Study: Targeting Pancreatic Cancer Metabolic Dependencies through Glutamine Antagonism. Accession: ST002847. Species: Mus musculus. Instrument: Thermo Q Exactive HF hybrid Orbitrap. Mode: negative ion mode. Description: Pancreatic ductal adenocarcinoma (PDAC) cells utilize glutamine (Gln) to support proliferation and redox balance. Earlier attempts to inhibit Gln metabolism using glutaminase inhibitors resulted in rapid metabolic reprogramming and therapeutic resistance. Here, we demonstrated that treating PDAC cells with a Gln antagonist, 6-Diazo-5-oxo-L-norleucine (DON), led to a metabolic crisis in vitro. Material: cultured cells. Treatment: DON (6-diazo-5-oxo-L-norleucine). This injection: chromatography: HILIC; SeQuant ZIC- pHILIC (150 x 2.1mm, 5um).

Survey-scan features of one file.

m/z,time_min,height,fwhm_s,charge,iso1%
167.0566,25.72,2.7e4,32,-,-
310.8770,25.75,1.9e5,11,1,3
95.9789,25.75,1.5e5,26,-,-
94.9626,25.75,8.8e4,24,-,-
432.8145,25.77,1.1e5,8,-,-
472.8066,25.77,4.1e4,10,-,-
366.8430,25.79,1.0e5,10,-,-
91.0056,25.79,5.3e4,11,-,-
488.7812,25.79,3.0e4,8,-,-
326.8508,25.81,1.6e5,10,1,3
448.7883,25.81,7.3e4,8,1,8
144.9748,25.81,3.2e4,11,-,-
382.8166,25.84,8.8e4,11,-,-
94.9629,25.84,8.4e4,8,-,-
156.9506,25.84,2.6e4,13,-,-
342.8246,25.86,1.4e5,13,1,4
464.7624,25.86,5.6e4,10,-,-
122.0323,25.86,2.8e4,6,-,-
94.9959,25.91,7.3e4,10,-,-
398.7909,25.91,6.9e4,42,-,-
480.7362,25.91,5.1e4,36,-,-
222.8844,25.91,4.9e4,44,-,-
91.0051,25.93,6.8e4,25,-,-
95.9673,25.93,3.1e4,11,-,-
156.9510,25.93,2.7e4,49,-,-
182.9304,25.96,4.0e4,32,-,-
94.9965,26.01,8.6e4,7,-,-
96.0012,26.01,4.1e4,16,-,-
72.9796,26.01,3.7e4,16,-,-
116.9358,26.03,7.2e4,15,-,-
122.0343,26.03,2.9e4,10,-,-
94.9629,26.05,8.1e4,14,-,-
91.0053,26.05,6.8e4,14,-,-
157.1228,26.05,3.0e4,13,-,-
91.0362,26.07,4.9e4,5,-,-
74.9667,26.10,7.8e4,22,-,-
294.8247,26.10,4.1e4,25,-,-
496.7097,26.12,5.2e4,29,-,-
336.8166,26.12,3.6e4,22,-,-
512.6836,26.12,3.1e4,19,-,-
